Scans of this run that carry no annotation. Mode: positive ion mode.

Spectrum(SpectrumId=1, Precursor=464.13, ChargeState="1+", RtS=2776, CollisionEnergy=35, peaks=[(178.16, 3), (178.90, 4), (192.91, 43), (194.09, 33), (195.11, 100), (207.15, 10), (208.09, 25), (209.06, 83), (210.00, 12), (211.07, 20), (212.28, 4), (225.99, 3), (227.13, 9), (249.12, 4), (308.10, 3), (371.87, 3), (406.82, 3), (417.38, 6), (445.28, 25), (446.24, 12), (455.68, 4), (464.12, 6)])

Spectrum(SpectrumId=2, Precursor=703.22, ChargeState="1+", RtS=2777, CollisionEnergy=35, peaks=[(207.12, 14), (223.10, 19), (250.80, 11), (267.05, 17), (281.11, 26), (282.08, 15), (296.98, 12), (341.09, 33), (342.06, 24), (355.04, 37), (356.05, 33), (370.94, 46), (372.02, 35), (428.99, 100), (430.02, 67), (444.85, 64), (446.01, 78), (589.09, 10), (666.82, 43), (667.73, 52), (684.35, 26), (685.28, 31)])

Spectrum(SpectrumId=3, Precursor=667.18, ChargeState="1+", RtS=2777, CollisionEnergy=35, peaks=[(325.07, 9), (341.03, 45), (355.00, 22), (415.54, 6), (429.07, 100), (443.04, 8), (445.16, 14), (518.05, 11), (519.06, 17), (553.57, 8), (575.39, 7), (610.30, 7), (620.88, 8), (629.38, 9), (631.01, 9), (634.57, 7), (635.40, 8), (648.47, 23), (649.36, 30), (650.19, 22), (651.09, 28), (652.03, 7)])

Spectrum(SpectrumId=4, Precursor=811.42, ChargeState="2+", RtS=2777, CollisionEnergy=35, peaks=[(308.24, 2), (665.83, 5), (666.49, 7), (680.12, 48), (681.04, 7), (722.60, 11), (723.61, 2), (727.72, 3), (736.60, 100), (737.62, 16), (788.18, 18), (789.19, 3), (792.70, 3), (793.65, 8), (801.72, 7), (994.52, 4), (1065.50, 7), (1066.59, 3), (1164.59, 14), (1165.58, 10), (1221.64, 6), (1222.62, 4)])

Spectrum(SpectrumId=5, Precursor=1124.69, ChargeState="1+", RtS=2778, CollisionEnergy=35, peaks=[(863.61, 2), (864.57, 3), (899.61, 2), (949.60, 1), (967.62, 1), (994.57, 2), (995.55, 7), (1037.80, 1), (1038.68, 3), (1062.69, 2), (1065.65, 30), (1066.64, 100), (1067.59, 8), (1096.63, 4), (1105.79, 8), (1106.70, 25), (1107.84, 2)])

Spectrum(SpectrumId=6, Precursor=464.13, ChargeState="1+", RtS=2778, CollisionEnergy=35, peaks=[(178.93, 5), (193.12, 31), (194.11, 35), (195.12, 100), (196.08, 4), (207.13, 13), (208.10, 38), (209.13, 82), (210.03, 10), (211.06, 10), (226.02, 5), (227.09, 11), (307.41, 3), (380.93, 3), (384.19, 3), (390.51, 5), (418.40, 4), (420.53, 4), (421.59, 3), (427.30, 12), (445.40, 23), (446.50, 10)])

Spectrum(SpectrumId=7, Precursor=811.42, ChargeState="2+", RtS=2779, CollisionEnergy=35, peaks=[(665.79, 8), (666.56, 8), (680.07, 54), (680.98, 10), (722.58, 15), (723.51, 6), (727.55, 3), (736.56, 100), (737.50, 19), (788.14, 19), (789.08, 7), (793.19, 7), (794.00, 6), (802.13, 5), (994.57, 5), (1065.42, 8), (1066.49, 5), (1164.53, 15), (1165.62, 12), (1166.62, 3), (1221.60, 8), (1222.63, 5)])

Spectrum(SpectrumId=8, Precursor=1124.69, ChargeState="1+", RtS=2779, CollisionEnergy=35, peaks=[(863.46, 2), (864.52, 2), (898.52, 1), (899.58, 2), (949.72, 2), (994.73, 4), (995.64, 8), (1037.75, 1), (1038.68, 5), (1062.71, 2), (1065.86, 45), (1066.69, 100), (1067.74, 7), (1096.69, 5), (1105.65, 8), (1106.72, 29), (1107.70, 3)])

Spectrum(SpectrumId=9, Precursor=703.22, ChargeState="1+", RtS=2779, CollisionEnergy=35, peaks=[(223.00, 20), (267.08, 23), (281.13, 25), (282.11, 21), (341.01, 29), (342.22, 28), (355.07, 32), (356.18, 24), (370.98, 59), (371.90, 44), (429.02, 95), (430.09, 100), (444.97, 75), (445.95, 75), (520.09, 13), (575.54, 13), (666.14, 24), (667.08, 38), (667.83, 44), (684.39, 33), (685.02, 14), (685.63, 13)])

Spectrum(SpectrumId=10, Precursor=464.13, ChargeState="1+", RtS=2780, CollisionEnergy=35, peaks=[(192.07, 6), (193.09, 28), (194.06, 38), (195.08, 97), (207.10, 16), (208.14, 35), (209.02, 100), (210.26, 10), (211.06, 14), (225.18, 3), (227.06, 16), (235.11, 3), (335.41, 3), (357.16, 3), (393.63, 3), (408.30, 3), (422.45, 6), (427.37, 4), (445.41, 16), (446.39, 9), (455.41, 3), (464.15, 5)])

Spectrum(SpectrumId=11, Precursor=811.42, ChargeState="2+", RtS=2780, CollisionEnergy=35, peaks=[(308.13, 3), (665.77, 8), (666.57, 9), (680.08, 52), (681.06, 12), (722.60, 12), (727.69, 7), (736.57, 100), (737.48, 21), (787.90, 12), (788.56, 11), (793.28, 6), (794.17, 5), (802.00, 6), (994.46, 4), (1065.47, 7), (1066.50, 4), (1164.56, 19), (1165.56, 11), (1166.61, 4), (1221.54, 7), (1222.53, 5)])

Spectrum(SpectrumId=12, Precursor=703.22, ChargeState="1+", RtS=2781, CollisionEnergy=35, peaks=[(223.01, 20), (267.07, 15), (281.12, 30), (282.07, 13), (297.10, 13), (341.07, 39), (342.18, 26), (354.99, 46), (356.07, 29), (371.00, 45), (371.91, 36), (428.99, 100), (430.05, 96), (444.92, 97), (445.96, 89), (519.68, 17), (651.79, 9), (653.54, 11), (666.45, 68), (667.61, 92), (684.45, 27), (685.39, 36)])

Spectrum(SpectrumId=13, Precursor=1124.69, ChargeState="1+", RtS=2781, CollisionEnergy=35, peaks=[(863.50, 2), (864.57, 2), (898.49, 1), (899.56, 2), (948.66, 1), (949.61, 1), (994.54, 6), (995.64, 6), (1037.71, 2), (1038.71, 3), (1061.75, 1), (1062.68, 2), (1065.61, 64), (1066.61, 100), (1067.67, 7), (1095.62, 2), (1096.74, 3), (1105.63, 15), (1106.69, 24), (1107.74, 2)])

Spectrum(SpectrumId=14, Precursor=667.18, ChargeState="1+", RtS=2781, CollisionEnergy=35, peaks=[(325.13, 15), (341.08, 42), (355.17, 19), (371.03, 6), (411.09, 8), (428.98, 100), (444.15, 10), (444.91, 11), (502.04, 6), (517.25, 9), (518.10, 22), (519.07, 24), (575.37, 9), (620.90, 9), (630.52, 10), (631.44, 13), (648.51, 38), (649.23, 47), (650.25, 20), (651.09, 34), (652.25, 8), (657.79, 8)])

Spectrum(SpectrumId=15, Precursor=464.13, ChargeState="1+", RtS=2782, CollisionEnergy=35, peaks=[(192.17, 7), (193.06, 32), (194.04, 30), (195.11, 100), (206.97, 12), (208.05, 24), (209.11, 82), (210.13, 10), (211.03, 15), (226.22, 5), (227.07, 13), (236.10, 4), (249.98, 4), (420.09, 4), (431.40, 3), (436.39, 4), (441.39, 4), (442.67, 3), (445.41, 25), (446.29, 13), (455.44, 4), (464.12, 3)])

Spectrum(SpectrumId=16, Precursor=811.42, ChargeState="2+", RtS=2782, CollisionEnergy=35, peaks=[(665.77, 7), (666.43, 5), (679.86, 24), (680.49, 29), (722.60, 14), (723.54, 4), (727.60, 5), (736.56, 100), (737.49, 18), (788.12, 19), (789.19, 6), (793.12, 7), (794.01, 3), (801.71, 7), (994.47, 4), (1065.51, 8), (1066.55, 4), (1164.52, 17), (1165.55, 9), (1166.56, 4), (1221.69, 8), (1222.64, 4)])

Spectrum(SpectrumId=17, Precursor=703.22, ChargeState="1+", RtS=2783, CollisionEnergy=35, peaks=[(222.94, 22), (267.08, 21), (268.11, 14), (281.03, 27), (297.03, 17), (341.06, 32), (341.97, 19), (355.11, 38), (356.18, 43), (370.95, 59), (372.02, 24), (428.98, 70), (430.10, 75), (444.90, 83), (445.90, 88), (504.59, 13), (666.23, 23), (667.19, 100), (667.97, 23), (670.76, 14), (684.42, 28), (685.34, 30)])

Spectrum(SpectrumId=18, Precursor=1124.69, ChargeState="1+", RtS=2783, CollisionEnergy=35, peaks=[(864.51, 2), (899.63, 2), (949.57, 1), (994.65, 3), (995.64, 7), (1037.62, 1), (1038.58, 4), (1062.76, 1), (1065.68, 30), (1066.63, 100), (1067.75, 7), (1096.82, 3), (1105.67, 6), (1106.66, 26), (1107.74, 2)])

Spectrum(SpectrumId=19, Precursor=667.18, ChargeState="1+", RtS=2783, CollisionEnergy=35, peaks=[(325.23, 13), (340.97, 40), (354.96, 21), (375.24, 6), (427.32, 9), (429.02, 100), (440.02, 7), (444.18, 12), (445.10, 13), (501.41, 12), (516.95, 7), (518.05, 10), (518.94, 21), (558.83, 9), (621.17, 8), (629.54, 8), (631.39, 16), (648.32, 30), (649.30, 48), (650.42, 33), (651.21, 40), (652.14, 16)])

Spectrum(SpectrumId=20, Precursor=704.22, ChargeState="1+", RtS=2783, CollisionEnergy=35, peaks=[(223.08, 22), (267.17, 28), (281.07, 37), (283.23, 21), (297.14, 18), (340.96, 23), (342.03, 18), (355.05, 32), (356.09, 34), (370.96, 40), (371.87, 30), (372.97, 36), (428.95, 84), (430.00, 71), (431.10, 100), (444.95, 35), (446.02, 51), (447.00, 59), (667.57, 51), (668.56, 89), (685.68, 47), (686.61, 29)])

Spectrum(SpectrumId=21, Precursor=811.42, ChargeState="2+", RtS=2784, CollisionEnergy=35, peaks=[(308.17, 3), (666.09, 11), (679.79, 30), (680.51, 31), (722.44, 8), (723.11, 10), (727.76, 6), (736.59, 100), (737.53, 17), (788.13, 22), (789.18, 6), (793.18, 8), (793.97, 6), (801.81, 6), (994.40, 4), (1065.52, 8), (1066.50, 5), (1164.55, 17), (1165.53, 11), (1166.52, 4), (1221.58, 6), (1222.60, 6)])

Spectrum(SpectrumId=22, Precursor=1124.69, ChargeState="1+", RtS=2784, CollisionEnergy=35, peaks=[(863.79, 1), (864.61, 2), (899.56, 1), (949.60, 1), (994.63, 3), (995.62, 6), (1037.85, 1), (1038.65, 2), (1062.83, 1), (1065.67, 29), (1066.64, 100), (1067.60, 5), (1095.71, 1), (1096.77, 4), (1105.66, 5), (1106.68, 25), (1107.80, 1)])

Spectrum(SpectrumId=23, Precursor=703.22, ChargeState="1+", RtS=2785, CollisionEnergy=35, peaks=[(207.14, 14), (223.02, 15), (267.09, 18), (281.13, 38), (282.07, 20), (296.98, 13), (341.09, 27), (342.08, 15), (354.94, 23), (356.07, 21), (370.97, 45), (371.99, 47), (429.01, 70), (430.02, 85), (444.82, 38), (445.90, 100), (590.21, 11), (666.02, 15), (666.82, 21), (667.71, 59), (684.57, 29), (685.41, 20)])

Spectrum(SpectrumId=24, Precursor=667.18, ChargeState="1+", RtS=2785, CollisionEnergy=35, peaks=[(325.18, 8), (341.16, 59), (355.03, 11), (428.57, 24), (429.18, 100), (442.00, 9), (443.13, 12), (444.28, 23), (445.30, 9), (500.47, 9), (517.04, 11), (518.00, 12), (519.05, 22), (558.48, 9), (574.39, 13), (620.12, 8), (621.01, 15), (648.51, 46), (649.29, 52), (650.13, 21), (650.97, 34), (652.16, 12)])

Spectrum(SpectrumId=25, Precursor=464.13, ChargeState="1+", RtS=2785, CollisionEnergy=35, peaks=[(178.95, 4), (190.94, 7), (192.06, 4), (193.01, 39), (194.04, 39), (195.04, 100), (207.07, 9), (208.01, 37), (209.01, 84), (210.08, 12), (211.02, 25), (212.98, 6), (224.97, 4), (225.99, 4), (227.01, 7), (412.62, 4), (417.36, 4), (422.46, 4), (445.39, 17), (446.26, 16), (454.73, 7), (463.85, 4)])

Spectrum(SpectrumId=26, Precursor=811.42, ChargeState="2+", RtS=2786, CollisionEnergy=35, peaks=[(666.09, 22), (667.04, 5), (679.88, 50), (680.59, 46), (722.61, 21), (723.56, 5), (727.98, 8), (736.36, 100), (737.11, 94), (788.11, 30), (789.12, 6), (792.97, 8), (793.81, 8), (801.76, 13), (994.44, 6), (1065.52, 14), (1066.59, 8), (1164.55, 29), (1165.54, 18), (1166.65, 6), (1221.56, 11), (1222.60, 7)])

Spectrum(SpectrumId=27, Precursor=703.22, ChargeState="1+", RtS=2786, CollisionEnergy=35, peaks=[(207.08, 23), (223.10, 20), (264.97, 12), (267.19, 31), (281.14, 25), (282.18, 14), (297.06, 31), (341.04, 32), (342.02, 21), (355.07, 35), (355.99, 17), (370.96, 54), (371.93, 41), (428.98, 100), (429.96, 98), (445.02, 83), (446.03, 69), (462.52, 13), (666.51, 54), (667.69, 73), (684.46, 41), (685.38, 31)])

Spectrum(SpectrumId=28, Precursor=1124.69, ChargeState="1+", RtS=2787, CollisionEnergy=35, peaks=[(863.48, 2), (864.53, 2), (898.62, 1), (899.63, 1), (949.60, 1), (994.64, 4), (995.64, 6), (1037.59, 2), (1038.66, 3), (1062.67, 2), (1065.66, 53), (1066.63, 100), (1067.64, 5), (1095.70, 2), (1096.78, 3), (1105.64, 10), (1106.67, 25), (1107.69, 1)])

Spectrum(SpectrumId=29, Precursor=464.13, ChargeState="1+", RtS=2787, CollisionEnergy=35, peaks=[(179.17, 7), (191.13, 4), (192.04, 11), (193.09, 46), (194.05, 44), (195.03, 97), (196.02, 6), (207.07, 26), (208.14, 31), (209.12, 100), (210.08, 11), (211.08, 25), (212.76, 9), (226.17, 5), (226.97, 11), (313.14, 4), (381.44, 4), (392.83, 8), (417.95, 4), (445.36, 34), (446.28, 13), (455.06, 4)])

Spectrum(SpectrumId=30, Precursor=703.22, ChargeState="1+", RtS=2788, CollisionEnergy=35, peaks=[(223.12, 10), (224.11, 12), (267.14, 26), (268.08, 7), (281.22, 29), (282.19, 9), (296.92, 11), (340.98, 15), (342.10, 25), (355.02, 25), (356.09, 28), (370.99, 40), (371.94, 30), (429.01, 75), (430.10, 100), (444.76, 60), (445.88, 67), (666.47, 33), (667.55, 56), (679.53, 10), (684.28, 17), (685.35, 26)])

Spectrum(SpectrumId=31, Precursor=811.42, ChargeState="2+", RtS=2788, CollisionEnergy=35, peaks=[(666.04, 12), (666.81, 4), (680.09, 48), (681.00, 12), (722.38, 6), (723.02, 9), (728.07, 4), (736.57, 100), (737.49, 20), (788.13, 18), (789.05, 6), (793.14, 9), (794.11, 3), (801.36, 4), (802.09, 6), (994.45, 3), (1065.42, 8), (1066.46, 5), (1164.53, 15), (1165.58, 11), (1221.55, 7), (1222.58, 4)])

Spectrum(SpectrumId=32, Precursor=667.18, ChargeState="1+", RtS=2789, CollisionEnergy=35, peaks=[(267.12, 6), (325.15, 9), (341.14, 53), (354.84, 11), (429.03, 100), (442.57, 6), (445.09, 10), (501.30, 8), (517.63, 17), (519.17, 14), (553.63, 6), (573.97, 8), (579.46, 6), (607.41, 9), (609.29, 6), (631.24, 12), (637.70, 6), (648.57, 29), (649.34, 47), (650.34, 33), (651.03, 25), (652.11, 16)])

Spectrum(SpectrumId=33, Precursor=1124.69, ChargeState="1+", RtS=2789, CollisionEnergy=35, peaks=[(863.54, 1), (864.55, 2), (898.58, 1), (899.66, 1), (949.54, 1), (994.62, 3), (995.58, 6), (1037.61, 2), (1038.75, 4), (1062.69, 1), (1065.63, 46), (1066.61, 100), (1067.64, 5), (1095.60, 2), (1096.70, 4), (1105.64, 11), (1106.65, 25), (1107.72, 1)])

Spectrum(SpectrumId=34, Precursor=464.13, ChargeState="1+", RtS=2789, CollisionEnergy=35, peaks=[(191.21, 6), (192.32, 10), (193.03, 35), (194.08, 38), (195.04, 100), (207.11, 16), (208.16, 30), (208.98, 77), (209.92, 10), (210.98, 16), (213.10, 3), (225.15, 5), (227.06, 6), (249.78, 5), (260.82, 4), (293.32, 4), (372.14, 5), (407.78, 4), (419.24, 4), (445.60, 34), (446.35, 5), (463.92, 5)])

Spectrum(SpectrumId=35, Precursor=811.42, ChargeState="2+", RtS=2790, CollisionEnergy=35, peaks=[(666.06, 12), (666.91, 3), (680.07, 50), (681.00, 11), (722.36, 9), (723.25, 10), (727.76, 4), (736.60, 100), (737.48, 18), (788.17, 21), (789.05, 4), (793.15, 7), (794.01, 5), (801.73, 7), (994.46, 4), (1065.45, 7), (1066.54, 4), (1164.52, 17), (1165.60, 9), (1166.62, 3), (1221.54, 7), (1222.61, 5)])

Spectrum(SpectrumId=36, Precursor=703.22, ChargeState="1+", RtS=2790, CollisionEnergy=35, peaks=[(223.10, 20), (251.01, 15), (267.17, 17), (281.14, 19), (297.05, 12), (340.96, 24), (342.09, 21), (355.08, 37), (356.01, 33), (371.06, 41), (371.94, 43), (429.04, 100), (430.10, 91), (445.00, 81), (446.00, 79), (519.99, 14), (656.94, 20), (666.42, 39), (667.51, 97), (684.27, 32), (685.09, 24), (685.72, 22)])

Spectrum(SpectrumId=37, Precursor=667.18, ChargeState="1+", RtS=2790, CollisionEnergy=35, peaks=[(324.29, 6), (325.08, 12), (341.12, 32), (355.15, 19), (427.18, 8), (428.37, 10), (429.02, 100), (443.10, 8), (445.07, 6), (518.15, 16), (519.08, 17), (544.24, 10), (553.59, 7), (574.26, 6), (621.19, 10), (629.71, 11), (630.72, 7), (631.40, 9), (648.38, 31), (649.57, 43), (650.83, 47), (651.97, 7)])

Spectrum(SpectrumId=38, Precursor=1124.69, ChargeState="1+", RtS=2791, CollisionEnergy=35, peaks=[(863.47, 1), (864.52, 2), (898.48, 1), (899.50, 2), (994.72, 4), (995.58, 7), (1037.80, 2), (1038.69, 4), (1062.74, 1), (1065.64, 38), (1066.62, 100), (1067.62, 8), (1095.57, 1), (1096.65, 3), (1105.67, 9), (1106.62, 28), (1107.68, 1)])

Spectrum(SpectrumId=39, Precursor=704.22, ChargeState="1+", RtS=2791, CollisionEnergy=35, peaks=[(223.14, 18), (267.12, 18), (296.94, 15), (298.05, 18), (341.11, 25), (343.13, 14), (355.15, 27), (356.24, 14), (357.14, 13), (370.87, 39), (371.94, 23), (373.10, 31), (428.91, 47), (429.99, 45), (431.07, 69), (444.98, 33), (445.96, 53), (446.94, 45), (667.54, 100), (668.64, 52), (685.49, 16), (686.30, 17)])

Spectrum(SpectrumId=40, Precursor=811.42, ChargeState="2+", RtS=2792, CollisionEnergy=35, peaks=[(665.83, 9), (666.58, 7), (679.78, 27), (680.51, 32), (681.48, 4), (722.59, 12), (727.67, 4), (736.60, 100), (737.51, 18), (787.83, 10), (788.56, 10), (793.32, 8), (794.07, 4), (801.72, 5), (994.50, 5), (1065.48, 7), (1066.46, 3), (1164.57, 17), (1165.55, 10), (1166.59, 4), (1221.52, 7), (1222.61, 4)])

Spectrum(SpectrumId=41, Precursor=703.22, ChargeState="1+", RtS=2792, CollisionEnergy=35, peaks=[(223.21, 20), (266.92, 14), (281.10, 27), (282.05, 15), (296.73, 17), (341.04, 50), (342.08, 28), (355.08, 25), (356.08, 36), (370.97, 50), (371.90, 49), (428.92, 100), (430.01, 81), (444.91, 80), (445.87, 70), (519.94, 16), (665.97, 19), (666.62, 23), (667.56, 93), (684.41, 30), (685.38, 25), (690.89, 17)])

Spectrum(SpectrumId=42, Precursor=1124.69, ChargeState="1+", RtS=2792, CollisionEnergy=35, peaks=[(863.52, 2), (864.59, 2), (882.56, 1), (898.48, 1), (899.61, 1), (949.72, 1), (994.61, 6), (995.63, 8), (1037.62, 3), (1038.72, 5), (1062.71, 2), (1065.61, 65), (1066.62, 100), (1067.71, 6), (1095.54, 2), (1096.67, 4), (1105.67, 16), (1106.68, 26), (1107.74, 1)])

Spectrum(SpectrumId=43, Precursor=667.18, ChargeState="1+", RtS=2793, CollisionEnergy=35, peaks=[(267.38, 7), (324.90, 14), (341.15, 31), (355.16, 17), (427.06, 8), (428.97, 100), (443.00, 10), (444.11, 9), (445.12, 17), (517.06, 9), (517.98, 6), (519.04, 14), (553.50, 12), (567.34, 9), (620.29, 10), (621.27, 10), (631.32, 11), (648.59, 45), (649.48, 34), (650.43, 33), (651.17, 18), (652.13, 13)])

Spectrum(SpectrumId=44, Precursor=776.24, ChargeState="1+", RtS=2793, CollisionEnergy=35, peaks=[(249.05, 8), (265.24, 9), (267.08, 19), (281.14, 100), (297.05, 7), (298.71, 12), (324.96, 11), (341.17, 29), (355.10, 38), (371.04, 43), (415.13, 8), (429.01, 65), (444.98, 33), (502.47, 33), (503.08, 59), (518.99, 21), (702.16, 17), (739.26, 8), (740.04, 43), (740.77, 94), (758.46, 11), (759.32, 10)])

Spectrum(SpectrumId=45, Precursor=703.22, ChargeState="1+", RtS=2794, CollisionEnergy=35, peaks=[(223.02, 15), (224.03, 14), (267.19, 17), (281.06, 27), (282.19, 17), (296.93, 15), (341.02, 17), (342.07, 28), (355.00, 28), (356.12, 30), (370.91, 55), (372.02, 35), (429.05, 86), (429.98, 100), (445.06, 64), (446.05, 65), (519.92, 11), (665.43, 16), (666.54, 33), (667.73, 68), (684.41, 31), (685.53, 32)])

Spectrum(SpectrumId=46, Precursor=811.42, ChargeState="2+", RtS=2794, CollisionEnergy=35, peaks=[(666.09, 10), (680.11, 44), (681.06, 9), (722.48, 9), (723.19, 6), (727.71, 3), (736.59, 100), (737.48, 19), (788.16, 18), (789.10, 4), (793.13, 6), (793.96, 3), (801.65, 5), (994.47, 4), (1065.44, 7), (1066.59, 4), (1164.54, 15), (1165.63, 7), (1166.63, 3), (1221.58, 7), (1222.65, 4), (1223.61, 2)])

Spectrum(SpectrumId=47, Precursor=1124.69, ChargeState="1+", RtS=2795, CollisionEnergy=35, peaks=[(863.54, 1), (864.58, 2), (898.56, 1), (948.53, 1), (949.69, 1), (994.60, 5), (995.60, 8), (1037.70, 3), (1038.72, 5), (1062.71, 2), (1065.63, 58), (1066.64, 100), (1067.77, 5), (1095.58, 2), (1096.61, 5), (1105.63, 14), (1106.64, 27), (1107.76, 1)])

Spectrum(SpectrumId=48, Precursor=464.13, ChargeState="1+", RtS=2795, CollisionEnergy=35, peaks=[(179.01, 5), (192.96, 34), (194.13, 41), (195.04, 100), (196.11, 10), (207.09, 13), (208.20, 20), (209.14, 88), (210.08, 5), (211.07, 20), (213.06, 8), (227.08, 6), (307.96, 3), (378.33, 4), (421.24, 5), (433.36, 4), (440.44, 4), (445.42, 39), (446.23, 10), (447.54, 10), (454.59, 6), (464.39, 3)])

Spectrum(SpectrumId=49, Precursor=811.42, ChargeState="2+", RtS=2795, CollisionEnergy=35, peaks=[(666.11, 13), (666.94, 4), (680.04, 57), (681.09, 8), (722.61, 13), (723.42, 5), (727.64, 5), (736.58, 100), (737.47, 21), (787.82, 13), (788.66, 12), (793.21, 6), (794.05, 4), (801.71, 6), (994.37, 5), (1065.49, 10), (1066.60, 4), (1164.52, 17), (1165.52, 10), (1166.60, 3), (1221.54, 8), (1222.61, 5)])

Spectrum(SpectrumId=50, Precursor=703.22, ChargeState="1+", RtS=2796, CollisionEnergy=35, peaks=[(223.01, 16), (267.00, 28), (281.22, 24), (282.18, 13), (314.48, 14), (341.05, 19), (342.06, 15), (355.09, 44), (356.13, 19), (370.94, 25), (371.85, 37), (429.11, 77), (430.14, 100), (444.91, 46), (445.93, 77), (519.74, 13), (666.89, 39), (667.77, 82), (670.49, 16), (674.45, 19), (684.60, 30), (685.57, 23)])

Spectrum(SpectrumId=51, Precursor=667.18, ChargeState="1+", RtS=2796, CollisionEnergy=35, peaks=[(266.97, 6), (325.06, 18), (341.02, 53), (355.17, 11), (396.98, 11), (429.05, 100), (442.75, 6), (443.77, 6), (444.95, 11), (518.04, 15), (518.99, 12), (579.60, 7), (620.87, 7), (630.90, 11), (635.48, 13), (639.75, 5), (647.71, 7), (648.39, 32), (649.26, 56), (650.33, 15), (651.06, 31), (652.06, 10)])

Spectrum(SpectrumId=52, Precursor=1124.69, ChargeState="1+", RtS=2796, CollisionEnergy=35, peaks=[(863.47, 2), (864.59, 3), (898.62, 1), (899.52, 2), (994.61, 5), (995.58, 6), (1037.66, 3), (1038.72, 3), (1062.83, 1), (1065.60, 56), (1066.65, 100), (1067.76, 5), (1095.78, 2), (1096.61, 3), (1105.63, 11), (1106.66, 26), (1107.68, 1)])

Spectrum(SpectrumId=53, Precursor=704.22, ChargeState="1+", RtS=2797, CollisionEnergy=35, peaks=[(222.98, 16), (267.09, 17), (281.00, 43), (296.92, 16), (297.95, 17), (341.03, 23), (355.21, 37), (356.12, 28), (357.16, 29), (370.96, 51), (371.88, 35), (372.99, 19), (428.96, 67), (429.97, 100), (431.02, 88), (444.94, 79), (445.98, 76), (446.98, 50), (667.44, 78), (668.57, 91), (685.47, 29), (686.63, 39)])

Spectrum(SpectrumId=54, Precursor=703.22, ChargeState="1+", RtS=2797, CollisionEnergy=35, peaks=[(223.08, 23), (267.06, 22), (268.06, 14), (281.16, 23), (282.07, 19), (341.07, 23), (342.06, 29), (355.11, 24), (355.98, 41), (370.92, 34), (371.88, 48), (429.03, 66), (430.10, 100), (444.86, 88), (445.94, 75), (463.17, 12), (503.27, 10), (651.54, 18), (666.59, 49), (667.59, 96), (684.43, 31), (685.47, 40)])

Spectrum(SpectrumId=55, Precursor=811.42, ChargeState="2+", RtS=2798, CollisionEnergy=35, peaks=[(665.84, 6), (666.46, 6), (680.06, 47), (681.02, 8), (722.64, 12), (723.50, 5), (727.68, 5), (736.57, 100), (737.49, 19), (787.85, 10), (788.60, 10), (793.18, 8), (794.15, 3), (801.75, 7), (994.39, 4), (1065.52, 7), (1066.55, 5), (1164.55, 16), (1165.53, 10), (1166.52, 4), (1221.53, 6), (1222.54, 5)])

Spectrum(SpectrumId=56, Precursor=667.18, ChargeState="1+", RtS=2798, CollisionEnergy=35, peaks=[(324.95, 9), (340.98, 43), (355.01, 16), (358.67, 9), (400.38, 7), (411.00, 8), (429.01, 100), (443.03, 12), (443.99, 8), (444.99, 17), (518.33, 21), (519.25, 9), (569.52, 7), (621.35, 10), (629.57, 8), (630.25, 7), (631.32, 14), (635.41, 8), (638.97, 10), (648.56, 56), (649.46, 34), (650.77, 44)])

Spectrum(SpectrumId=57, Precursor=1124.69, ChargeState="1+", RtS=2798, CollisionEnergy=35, peaks=[(863.45, 1), (864.51, 2), (899.60, 1), (994.74, 3), (995.62, 7), (1037.60, 2), (1038.59, 4), (1062.69, 2), (1065.79, 42), (1066.62, 100), (1067.69, 7), (1095.80, 2), (1096.70, 3), (1105.63, 7), (1106.67, 29), (1107.63, 1)])

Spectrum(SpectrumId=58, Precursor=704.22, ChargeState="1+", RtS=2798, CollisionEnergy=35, peaks=[(223.10, 20), (267.00, 21), (281.12, 34), (341.00, 32), (343.14, 26), (355.04, 47), (355.95, 44), (356.96, 20), (370.95, 70), (371.96, 49), (373.01, 30), (428.99, 84), (430.01, 100), (431.07, 100), (444.91, 63), (445.89, 99), (447.01, 64), (667.26, 91), (668.15, 86), (668.82, 26), (685.44, 45), (686.29, 29)])

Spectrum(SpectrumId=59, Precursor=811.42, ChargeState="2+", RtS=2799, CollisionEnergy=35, peaks=[(665.98, 20), (667.17, 5), (680.10, 80), (680.96, 8), (722.61, 21), (723.48, 4), (727.79, 10), (736.34, 100), (737.07, 91), (737.98, 6), (788.12, 29), (789.07, 6), (793.28, 12), (794.06, 6), (802.11, 7), (994.46, 9), (1065.50, 13), (1066.48, 6), (1164.58, 27), (1165.60, 20), (1221.54, 12), (1222.59, 7)])

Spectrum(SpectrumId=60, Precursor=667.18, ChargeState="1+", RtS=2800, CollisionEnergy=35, peaks=[(267.11, 17), (279.46, 9), (324.88, 17), (341.00, 49), (355.19, 19), (415.53, 7), (428.98, 100), (443.95, 11), (464.57, 8), (484.14, 6), (501.60, 11), (517.12, 9), (518.10, 16), (519.11, 15), (606.67, 7), (621.11, 11), (634.65, 14), (636.49, 9), (648.55, 41), (649.50, 47), (650.96, 44), (651.96, 7)])

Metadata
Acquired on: LTQ-FT (Thermo Fisher Scientific)
Sample: blank injection
Project: Comaparaive metabolite analysis of three Allium species
Repository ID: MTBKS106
